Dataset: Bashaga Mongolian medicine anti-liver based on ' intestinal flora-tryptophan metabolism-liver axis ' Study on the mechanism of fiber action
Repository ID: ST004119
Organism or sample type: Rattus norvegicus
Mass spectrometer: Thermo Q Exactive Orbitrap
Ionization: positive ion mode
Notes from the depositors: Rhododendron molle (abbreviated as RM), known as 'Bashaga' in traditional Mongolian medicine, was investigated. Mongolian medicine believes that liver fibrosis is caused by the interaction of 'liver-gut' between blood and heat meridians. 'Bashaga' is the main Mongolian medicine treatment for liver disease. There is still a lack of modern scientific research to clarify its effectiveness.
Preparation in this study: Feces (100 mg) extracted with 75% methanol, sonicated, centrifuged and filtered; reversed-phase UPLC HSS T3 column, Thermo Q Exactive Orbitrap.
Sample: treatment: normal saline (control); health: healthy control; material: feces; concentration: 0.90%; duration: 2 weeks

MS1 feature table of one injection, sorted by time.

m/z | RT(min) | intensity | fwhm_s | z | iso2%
446.2577 | 4.40 | 2.5e5 | 20 | - | -
187.1486 | 4.40 | 1.5e5 | 26 | - | -
422.2904 | 4.40 | 1.5e5 | 9 | - | -
354.2642 | 4.40 | 1.4e5 | 9 | - | -
114.0918 | 4.44 | 1.7e6 | 28 | - | -
439.3205 | 4.44 | 1.4e6 | 13 | 1 | -
275.1280 | 4.44 | 1.3e6 | 7 | - | -
290.2692 | 4.44 | 8.2e5 | 9 | - | -
136.0218 | 4.44 | 6.7e5 | 15 | - | -
151.0757 | 4.44 | 6.4e5 | 9 | - | -
403.3535 | 4.44 | 6.3e5 | 9 | - | -
441.3373 | 4.44 | 6.1e5 | 13 | 1 | -
362.3268 | 4.44 | 5.7e5 | 9 | - | -
461.3265 | 4.44 | 5.5e5 | 18 | - | -
186.2220 | 4.44 | 4.5e5 | 13 | - | -
459.3484 | 4.44 | 4.0e5 | 13 | - | -
403.2844 | 4.44 | 3.7e5 | 15 | - | -
125.0965 | 4.44 | 3.0e5 | 11 | - | -
200.2299 | 4.44 | 3.0e5 | 15 | - | -
239.1279 | 4.44 | 2.7e5 | 9 | - | -
243.1382 | 4.44 | 2.6e5 | 9 | - | -
244.2273 | 4.44 | 2.3e5 | 24 | - | -
305.1752 | 4.44 | 2.3e5 | 15 | - | -
265.1440 | 4.44 | 2.1e5 | 9 | - | -
393.3158 | 4.44 | 2.1e5 | 11 | - | -
483.3097 | 4.44 | 2.0e5 | 20 | - | -
107.0861 | 4.44 | 1.7e5 | 31 | - | -
154.0052 | 4.44 | 1.6e5 | 20 | - | -
179.1434 | 4.44 | 1.5e5 | 26 | - | -
130.1544 | 4.44 | 1.4e5 | 39 | - | -
201.1640 | 4.44 | 1.4e5 | 18 | - | -
424.3058 | 4.44 | 1.3e5 | 28 | - | -
445.2573 | 4.44 | 1.3e5 | 24 | - | -
110.5223 | 4.48 | 1.6e6 | 18 | - | -
167.0131 | 4.48 | 1.4e6 | 26 | - | -
149.1328 | 4.48 | 1.3e6 | 9 | - | -
315.2533 | 4.48 | 1.2e6 | 9 | 1 | -
595.3489 | 4.48 | 1.2e6 | 11 | 1 | -
227.1644 | 4.48 | 1.1e6 | 7 | - | -
139.0181 | 4.48 | 9.3e5 | 22 | - | -
333.2639 | 4.48 | 8.8e5 | 9 | - | -
411.3588 | 4.48 | 6.2e5 | 7 | - | -
172.9567 | 4.48 | 5.8e5 | 24 | - | -
199.9757 | 4.48 | 4.6e5 | 11 | - | -
325.2740 | 4.48 | 4.1e5 | 13 | - | -
184.0033 | 4.48 | 3.6e5 | 26 | - | -
421.3081 | 4.48 | 3.6e5 | 11 | - | -
469.3316 | 4.48 | 3.2e5 | 59 | - | -
213.1487 | 4.48 | 3.2e5 | 7 | - | -
148.1335 | 4.48 | 3.2e5 | 11 | - | -
307.2634 | 4.48 | 3.1e5 | 15 | - | -
270.3159 | 4.48 | 2.9e5 | 7 | - | -
387.1834 | 4.48 | 2.7e5 | 7 | - | -
885.2419 | 4.48 | 2.7e5 | 7 | - | -
545.3449 | 4.48 | 2.7e5 | 24 | - | -
377.2320 | 4.48 | 2.5e5 | 26 | - | -
323.2584 | 4.48 | 2.3e5 | 26 | - | -
130.5336 | 4.48 | 2.3e5 | 67 | - | -
261.2215 | 4.48 | 2.3e5 | 11 | - | -
118.1231 | 4.48 | 2.3e5 | 18 | - | -
173.1328 | 4.48 | 2.3e5 | 28 | - | -
224.0119 | 4.48 | 2.2e5 | 7 | - | -
213.9832 | 4.48 | 2.1e5 | 29 | - | -
174.9537 | 4.48 | 1.8e5 | 20 | - | -
446.3114 | 4.48 | 1.8e5 | 7 | - | -
112.5197 | 4.48 | 1.7e5 | 20 | - | -
478.3381 | 4.48 | 1.6e5 | 9 | - | -
430.3046 | 4.48 | 1.6e5 | 13 | - | -
358.1686 | 4.51 | 1.7e6 | 7 | - | -
355.2957 | 4.51 | 1.3e6 | 9 | - | -
373.3064 | 4.51 | 9.4e5 | 9 | - | -
259.0968 | 4.51 | 8.6e5 | 9 | - | -
255.2110 | 4.51 | 8.4e5 | 13 | - | -
447.2573 | 4.51 | 5.5e5 | 11 | - | -
475.3424 | 4.51 | 5.2e5 | 13 | - | -
303.1707 | 4.51 | 5.0e5 | 11 | - | -
381.2256 | 4.51 | 4.8e5 | 31 | - | -
311.2370 | 4.51 | 4.7e5 | 18 | - | -
272.2587 | 4.51 | 4.2e5 | 7 | - | -
271.1154 | 4.51 | 3.6e5 | 13 | - | -
425.2745 | 4.51 | 3.5e5 | 7 | - | -
323.1846 | 4.51 | 3.3e5 | 15 | - | -
363.2168 | 4.51 | 3.0e5 | 11 | - | -
464.3207 | 4.51 | 2.7e5 | 9 | - | -
341.2327 | 4.51 | 2.7e5 | 11 | - | -
289.2530 | 4.51 | 2.5e5 | 7 | - | -
237.1852 | 4.51 | 2.2e5 | 7 | - | -
354.2493 | 4.51 | 2.0e5 | 7 | - | -
112.5200 | 4.59 | 2.6e5 | 8 | - | -
391.2846 | 4.62 | 7.5e5 | 11 | 1 | -
361.2851 | 4.62 | 6.8e5 | 22 | 1 | -
427.3573 | 4.62 | 5.6e5 | 22 | - | -
355.2635 | 4.66 | 1.4e6 | 19 | - | -
427.3212 | 4.66 | 9.6e5 | 11 | 1 | -
140.0821 | 4.66 | 4.3e5 | 15 | - | -
258.2431 | 4.66 | 4.2e5 | 13 | - | -
307.2634 | 4.66 | 3.5e5 | 15 | - | -
409.3105 | 4.66 | 3.3e5 | 13 | - | -
281.1751 | 4.66 | 1.6e5 | 19 | - | -
131.5338 | 4.69 | 1.3e6 | 50 | - | -
115.9645 | 4.69 | 6.3e5 | 17 | - | -
163.0392 | 4.69 | 4.0e5 | 8 | - | -
797.4679 | 4.69 | 2.6e5 | 8 | - | -
363.2533 | 4.73 | 1.3e6 | 11 | - | -
314.3055 | 4.73 | 4.6e5 | 11 | - | -
201.9760 | 4.73 | 3.9e5 | 41 | - | -
125.9645 | 4.73 | 1.8e5 | 76 | - | -
431.2795 | 4.73 | 1.7e5 | 37 | - | -
114.9653 | 4.73 | 1.5e5 | 63 | - | -
432.3195 | 4.73 | 1.3e5 | 21 | - | -
166.9834 | 4.73 | 1.3e5 | 52 | - | -
288.2900 | 4.76 | 1.3e6 | 9 | 1 | -
456.2809 | 4.76 | 1.1e6 | 9 | - | -
378.3117 | 4.76 | 7.5e5 | 9 | - | -
385.3428 | 4.76 | 5.8e5 | 13 | - | -
461.2363 | 4.76 | 5.8e5 | 9 | - | -
199.9757 | 4.76 | 5.6e5 | 26 | - | -
202.2441 | 4.76 | 5.3e5 | 37 | - | -
345.2428 | 4.76 | 4.9e5 | 9 | - | -
293.1861 | 4.76 | 4.6e5 | 13 | - | -
251.1644 | 4.76 | 4.1e5 | 11 | - | -
445.2947 | 4.76 | 3.8e5 | 21 | - | -
269.2114 | 4.76 | 3.3e5 | 9 | - | -
151.0356 | 4.76 | 2.6e5 | 28 | - | -
251.2008 | 4.76 | 2.5e5 | 15 | - | -
460.3275 | 4.76 | 2.5e5 | 15 | - | -
130.0655 | 4.76 | 2.3e5 | 15 | - | -
439.2535 | 4.76 | 2.3e5 | 9 | - | -
723.3765 | 4.76 | 2.1e5 | 11 | - | -
544.3697 | 4.76 | 2.0e5 | 9 | - | -
434.2897 | 4.76 | 1.8e5 | 7 | - | -
461.2894 | 4.76 | 1.8e5 | 19 | - | -
395.2413 | 4.76 | 1.8e5 | 37 | - | -
271.2058 | 4.76 | 1.6e5 | 13 | - | -
170.9810 | 4.76 | 1.5e5 | 30 | - | -
155.9875 | 4.76 | 1.5e5 | 24 | - | -
104.0309 | 4.76 | 1.5e5 | 32 | - | -
277.1437 | 4.76 | 1.4e5 | 21 | - | -
354.1915 | 4.80 | 6.4e5 | 9 | - | -
165.0913 | 4.80 | 5.4e5 | 9 | - | -
401.2690 | 4.80 | 3.7e5 | 13 | - | -
369.2429 | 4.80 | 2.5e5 | 13 | - | -
144.1386 | 4.80 | 1.8e5 | 24 | - | -
405.2640 | 4.84 | 1.2e6 | 11 | 1 | -
384.2902 | 4.84 | 8.1e5 | 9 | - | -
323.2584 | 4.84 | 6.0e5 | 13 | - | -
274.2743 | 4.84 | 5.9e5 | 13 | - | -
339.2321 | 4.84 | 5.6e5 | 9 | - | -
261.1489 | 4.84 | 5.0e5 | 9 | - | -
480.3537 | 4.84 | 4.9e5 | 11 | - | -
464.3208 | 4.84 | 4.0e5 | 7 | - | -
475.3061 | 4.84 | 3.3e5 | 13 | - | -
351.2159 | 4.84 | 3.2e5 | 21 | - | -
469.3321 | 4.84 | 3.0e5 | 13 | - | -
500.3229 | 4.84 | 3.0e5 | 15 | - | -
430.2630 | 4.84 | 2.9e5 | 11 | - | -
485.2891 | 4.84 | 2.8e5 | 28 | - | -
353.2474 | 4.84 | 2.8e5 | 26 | - | -
547.3610 | 4.84 | 2.7e5 | 32 | - | -
493.2934 | 4.84 | 2.3e5 | 26 | - | -
439.2677 | 4.84 | 2.3e5 | 13 | - | -
341.2322 | 4.84 | 2.1e5 | 28 | - | -
205.1226 | 4.84 | 1.7e5 | 11 | - | -
319.1905 | 4.84 | 1.5e5 | 13 | - | -
359.2585 | 4.84 | 1.3e5 | 13 | - | -
228.2689 | 4.87 | 1.1e6 | 20 | - | -
316.2850 | 4.87 | 1.0e6 | 11 | - | -
480.3152 | 4.87 | 8.3e5 | 9 | 1 | -
428.3378 | 4.87 | 3.6e5 | 11 | - | -
381.2619 | 4.87 | 2.9e5 | 19 | - | -
382.2223 | 4.87 | 2.6e5 | 9 | - | -
446.3100 | 4.87 | 2.3e5 | 24 | - | -
180.9901 | 4.87 | 2.2e5 | 22 | - | -
269.1749 | 4.87 | 1.4e5 | 15 | - | -
444.3561 | 4.87 | 1.4e5 | 22 | - | -
439.3212 | 4.91 | 1.6e6 | 15 | 1 | -
313.2376 | 4.91 | 1.3e6 | 15 | 1 | -
353.2305 | 4.91 | 1.3e6 | 22 | 1 | -
413.3743 | 4.91 | 1.2e6 | 11 | 1 | -
475.3426 | 4.91 | 1.0e6 | 11 | 1 | -
309.2791 | 4.91 | 9.8e5 | 13 | 1 | -
425.3419 | 4.91 | 6.2e5 | 24 | 1 | -
382.3321 | 4.91 | 4.7e5 | 9 | - | -
421.3104 | 4.91 | 4.5e5 | 18 | - | -
776.4606 | 4.91 | 3.0e5 | 15 | - | -
111.5413 | 4.91 | 2.5e5 | 24 | - | -
341.2688 | 4.91 | 1.8e5 | 26 | - | -
459.2733 | 4.91 | 1.3e5 | 18 | - | -
203.9715 | 4.95 | 1.3e5 | 37 | - | -
196.0172 | 4.98 | 1.6e6 | 30 | - | -
295.2271 | 4.98 | 1.3e6 | 18 | 1 | -
228.1962 | 4.98 | 1.1e6 | 13 | - | -
617.3315 | 4.98 | 8.6e5 | 9 | 1 | -
471.3476 | 4.98 | 8.1e5 | 13 | 1 | -
180.1022 | 4.98 | 5.8e5 | 24 | - | -
423.3623 | 4.98 | 5.7e5 | 13 | 1 | -
441.2830 | 4.98 | 5.5e5 | 15 | - | -
232.1335 | 4.98 | 5.5e5 | 11 | - | -
593.3333 | 4.98 | 5.5e5 | 18 | 1 | -
505.2986 | 4.98 | 4.6e5 | 11 | - | -
200.2469 | 4.98 | 4.0e5 | 32 | - | -
200.2280 | 4.98 | 3.9e5 | 39 | - | -
130.9667 | 4.98 | 3.9e5 | 41 | - | -
200.2299 | 4.98 | 3.8e5 | 32 | - | -
483.3165 | 4.98 | 3.6e5 | 13 | - | -
409.3468 | 4.98 | 3.1e5 | 9 | - | -
250.1780 | 4.98 | 3.0e5 | 11 | - | -
167.9823 | 4.98 | 2.9e5 | 32 | - | -
148.1334 | 4.98 | 2.5e5 | 32 | - | -
367.2824 | 4.98 | 2.5e5 | 13 | - | -
193.1591 | 4.98 | 2.4e5 | 15 | - | -
482.3483 | 4.98 | 2.3e5 | 26 | - | -
291.2686 | 4.98 | 2.0e5 | 9 | - | -
467.2782 | 4.98 | 2.0e5 | 20 | - | -
477.3218 | 4.98 | 2.0e5 | 39 | - | -
211.1695 | 4.98 | 1.7e5 | 11 | - | -
154.9839 | 4.98 | 1.6e5 | 24 | - | -
467.3160 | 4.98 | 1.6e5 | 28 | - | -
154.9969 | 4.98 | 1.5e5 | 28 | - | -
503.3001 | 4.98 | 1.3e5 | 26 | - | -
363.3008 | 5.02 | 1.4e6 | 11 | 1 | -
385.2376 | 5.02 | 7.0e5 | 15 | 1 | -
383.2409 | 5.02 | 6.3e5 | 13 | - | -
427.3574 | 5.02 | 5.5e5 | 9 | - | -
433.3317 | 5.02 | 4.8e5 | 11 | - | -
453.3369 | 5.02 | 4.7e5 | 18 | - | -
381.3118 | 5.02 | 4.5e5 | 13 | - | -
485.3262 | 5.02 | 4.2e5 | 13 | - | -
356.2671 | 5.02 | 3.4e5 | 24 | - | -
325.2376 | 5.02 | 3.4e5 | 15 | - | -
343.2483 | 5.02 | 3.3e5 | 11 | - | -
489.3580 | 5.02 | 2.3e5 | 20 | - | -
411.2896 | 5.02 | 2.0e5 | 43 | - | -
327.2531 | 5.02 | 1.8e5 | 35 | - | -
237.1853 | 5.02 | 1.6e5 | 20 | - | -
298.2744 | 5.05 | 9.9e5 | 11 | - | -
280.2638 | 5.05 | 9.8e5 | 11 | - | -
403.2847 | 5.05 | 3.1e5 | 11 | - | -
278.2199 | 5.05 | 1.6e5 | 13 | - | -
123.0798 | 5.05 | 1.6e5 | 13 | - | -
324.2020 | 5.09 | 1.8e6 | 11 | - | -
412.2334 | 5.09 | 1.1e6 | 13 | 1 | -
366.3119 | 5.09 | 9.9e5 | 7 | - | -
295.1908 | 5.09 | 9.0e5 | 7 | - | -
329.1575 | 5.09 | 6.5e5 | 13 | - | -
310.2744 | 5.09 | 6.4e5 | 7 | - | -
688.3751 | 5.09 | 6.2e5 | 18 | 1 | -
312.2901 | 5.09 | 5.7e5 | 7 | - | -
307.2271 | 5.09 | 5.4e5 | 17 | - | -
404.3273 | 5.09 | 5.0e5 | 13 | - | -
277.1802 | 5.09 | 5.0e5 | 15 | - | -
272.2587 | 5.09 | 5.0e5 | 11 | - | -
412.2913 | 5.09 | 4.5e5 | 11 | - | -
441.3003 | 5.09 | 4.4e5 | 17 | - | -
200.2476 | 5.09 | 4.4e5 | 11 | - | -
693.3308 | 5.09 | 3.9e5 | 18 | - | -
531.3664 | 5.09 | 3.5e5 | 37 | - | -
195.1020 | 5.09 | 3.2e5 | 15 | - | -
533.3460 | 5.09 | 3.0e5 | 22 | - | -
385.2739 | 5.09 | 2.9e5 | 9 | - | -
307.1757 | 5.09 | 2.9e5 | 9 | - | -
409.2568 | 5.09 | 2.6e5 | 20 | - | -
327.2898 | 5.09 | 2.6e5 | 11 | - | -
278.1965 | 5.09 | 2.3e5 | 32 | - | -
351.2533 | 5.09 | 1.9e5 | 13 | - | -
461.2897 | 5.09 | 1.8e5 | 9 | - | -
364.2334 | 5.09 | 1.8e5 | 31 | - | -
531.3303 | 5.09 | 1.6e5 | 35 | - | -
519.3665 | 5.09 | 1.6e5 | 20 | - | -
429.2621 | 5.09 | 1.5e5 | 22 | - | -
470.2977 | 5.09 | 1.4e5 | 13 | - | -
361.2377 | 5.09 | 1.3e5 | 11 | - | -
461.3630 | 5.09 | 1.3e5 | 22 | - | -
318.3005 | 5.16 | 1.7e6 | 9 | - | -
451.3174 | 5.16 | 1.0e6 | 9 | 1 | -
617.3311 | 5.16 | 7.9e5 | 9 | - | -
223.1331 | 5.16 | 7.8e5 | 9 | - | -
407.2795 | 5.16 | 5.3e5 | 20 | - | -
447.3109 | 5.16 | 4.5e5 | 20 | - | -
459.3109 | 5.16 | 4.2e5 | 45 | 1 | -
499.3040 | 5.16 | 4.1e5 | 11 | - | -
365.2303 | 5.16 | 2.3e5 | 15 | - | -
547.3248 | 5.16 | 1.8e5 | 41 | - | -
584.3281 | 5.16 | 1.7e5 | 22 | - | -
217.1591 | 5.16 | 1.5e5 | 39 | - | -
602.4113 | 5.16 | 1.3e5 | 11 | - | -
267.1957 | 5.16 | 1.3e5 | 15 | - | -
514.3227 | 5.20 | 9.3e5 | 9 | - | -
288.2900 | 5.20 | 7.8e5 | 15 | 1 | -
412.2462 | 5.20 | 4.3e5 | 13 | - | -
519.2779 | 5.20 | 4.3e5 | 9 | - | -
428.3246 | 5.20 | 1.7e5 | 26 | - | -
300.2899 | 5.24 | 1.1e6 | 11 | - | -
369.2618 | 5.24 | 6.1e5 | 11 | - | -
357.3024 | 5.27 | 1.5e6 | 13 | - | -
329.2687 | 5.27 | 9.9e5 | 9 | - | -
141.9588 | 5.27 | 6.6e5 | 15 | - | -
357.2491 | 5.27 | 5.9e5 | 9 | - | -
347.2794 | 5.27 | 5.6e5 | 9 | - | -
119.0860 | 5.27 | 5.0e5 | 11 | - | -
297.2427 | 5.27 | 4.8e5 | 11 | - | -
203.1433 | 5.27 | 4.3e5 | 11 | - | -
193.1227 | 5.27 | 3.0e5 | 13 | - | -
473.3626 | 5.27 | 2.9e5 | 15 | - | -
229.1589 | 5.27 | 2.6e5 | 7 | - | -
169.1225 | 5.27 | 2.0e5 | 13 | - | -
241.1952 | 5.27 | 1.7e5 | 7 | - | -
175.1484 | 5.31 | 1.4e6 | 11 | 1 | -
247.1695 | 5.31 | 1.3e6 | 9 | - | -
135.1171 | 5.31 | 1.3e6 | 11 | - | -
243.2109 | 5.31 | 1.3e6 | 9 | - | -
321.2579 | 5.31 | 1.2e6 | 9 | 1 | -
118.0655 | 5.31 | 8.9e5 | 11 | - | -
447.2192 | 5.31 | 8.9e5 | 11 | - | -
189.1640 | 5.31 | 8.8e5 | 11 | 1 | -
207.1382 | 5.31 | 8.7e5 | 9 | - | -
488.2457 | 5.31 | 8.3e5 | 9 | - | -
215.1796 | 5.31 | 8.2e5 | 9 | - | -
195.1382 | 5.31 | 7.9e5 | 11 | - | -
147.1171 | 5.31 | 7.8e5 | 11 | - | -
133.1014 | 5.31 | 7.5e5 | 9 | - | -
487.2380 | 5.31 | 7.4e5 | 9 | - | -
261.1850 | 5.31 | 7.1e5 | 9 | - | -
149.1327 | 5.31 | 7.0e5 | 11 | - | -
203.1797 | 5.31 | 7.0e5 | 11 | - | -
289.2165 | 5.31 | 6.6e5 | 11 | - | -
229.1952 | 5.31 | 5.8e5 | 11 | - | -
181.1225 | 5.31 | 5.7e5 | 11 | - | -
233.1538 | 5.31 | 5.3e5 | 11 | - | -
201.1640 | 5.31 | 5.0e5 | 11 | - | -
281.2477 | 5.31 | 5.0e5 | 9 | - | -
426.2330 | 5.31 | 4.6e5 | 9 | - | -
344.3163 | 5.31 | 4.4e5 | 7 | - | -
121.1016 | 5.31 | 4.1e5 | 11 | - | -
163.1483 | 5.31 | 3.8e5 | 11 | - | -
187.1484 | 5.31 | 3.8e5 | 9 | - | -
257.2265 | 5.31 | 3.8e5 | 11 | - | -
159.1171 | 5.31 | 3.7e5 | 11 | - | -
145.1014 | 5.31 | 3.0e5 | 13 | - | -
437.3422 | 5.31 | 2.9e5 | 11 | - | -
301.2160 | 5.31 | 2.9e5 | 11 | - | -
105.0704 | 5.31 | 2.9e5 | 11 | - | -
167.1069 | 5.31 | 2.8e5 | 11 | - | -
223.1694 | 5.31 | 2.8e5 | 11 | - | -
291.2319 | 5.31 | 2.6e5 | 13 | - | -
185.1327 | 5.31 | 2.4e5 | 9 | - | -
299.2583 | 5.31 | 2.3e5 | 9 | - | -
107.0860 | 5.31 | 2.3e5 | 11 | - | -
131.0858 | 5.31 | 2.1e5 | 11 | - | -
177.1275 | 5.31 | 2.0e5 | 13 | - | -
151.1120 | 5.31 | 2.0e5 | 26 | - | -
497.3243 | 5.31 | 1.9e5 | 7 | - | -
217.1953 | 5.31 | 1.9e5 | 22 | - | -
297.2576 | 5.31 | 1.9e5 | 7 | - | -
319.1903 | 5.31 | 1.7e5 | 11 | - | -
179.1069 | 5.31 | 1.6e5 | 13 | - | -
211.1485 | 5.31 | 1.5e5 | 9 | - | -
205.1589 | 5.31 | 1.5e5 | 11 | - | -
617.3307 | 5.35 | 1.6e6 | 11 | - | -
158.1541 | 5.35 | 1.2e6 | 9 | - | -
263.2371 | 5.35 | 2.7e5 | 9 | - | -
369.2785 | 5.35 | 1.4e5 | 13 | - | -
362.2902 | 5.35 | 1.4e5 | 9 | - | -
439.2849 | 5.35 | 1.4e5 | 39 | - | -
269.1749 | 5.35 | 1.3e5 | 15 | - | -
455.3158 | 5.42 | 1.2e6 | 13 | 1 | -
407.3272 | 5.42 | 7.8e5 | 15 | - | -
177.1640 | 5.42 | 7.1e5 | 11 | - | -
111.9688 | 5.42 | 4.7e5 | 15 | - | -
155.9874 | 5.42 | 2.2e5 | 13 | - | -
227.1642 | 5.42 | 1.3e5 | 11 | - | -
193.0067 | 5.42 | 1.3e5 | 26 | - | -
427.3576 | 5.45 | 1.1e6 | 9 | - | -
225.1487 | 5.45 | 9.2e5 | 9 | - | -
270.3035 | 5.45 | 8.1e5 | 9 | - | -
411.3626 | 5.45 | 8.0e5 | 11 | - | -
309.2424 | 5.45 | 6.6e5 | 17 | - | -
425.3411 | 5.45 | 5.8e5 | 13 | - | -
305.1859 | 5.45 | 5.7e5 | 9 | - | -
318.1595 | 5.45 | 5.4e5 | 9 | 2 | -
409.3465 | 5.45 | 5.4e5 | 9 | - | -
367.2460 | 5.45 | 5.1e5 | 22 | - | -
270.2962 | 5.45 | 4.1e5 | 9 | - | -
635.3137 | 5.45 | 3.8e5 | 9 | - | -
441.3730 | 5.45 | 3.3e5 | 15 | - | -
330.3004 | 5.49 | 2.0e6 | 7 | 1 | -
281.2113 | 5.49 | 1.9e6 | 11 | 1 | -
249.1852 | 5.49 | 1.6e6 | 11 | 1 | -
339.2147 | 5.49 | 6.2e5 | 11 | - | -
658.3277 | 5.49 | 5.7e5 | 9 | - | -
746.4162 | 5.49 | 5.7e5 | 15 | - | -
751.3716 | 5.49 | 4.5e5 | 11 | - | -
423.3624 | 5.49 | 4.1e5 | 15 | - | -
445.3315 | 5.49 | 3.8e5 | 35 | 1 | -
563.3397 | 5.49 | 3.4e5 | 9 | - | -
663.2829 | 5.49 | 3.3e5 | 11 | - | -
387.2533 | 5.49 | 3.1e5 | 11 | - | -
186.2220 | 5.49 | 2.7e5 | 24 | - | -
112.5201 | 5.49 | 2.6e5 | 15 | - | -
263.2008 | 5.49 | 2.5e5 | 11 | - | -
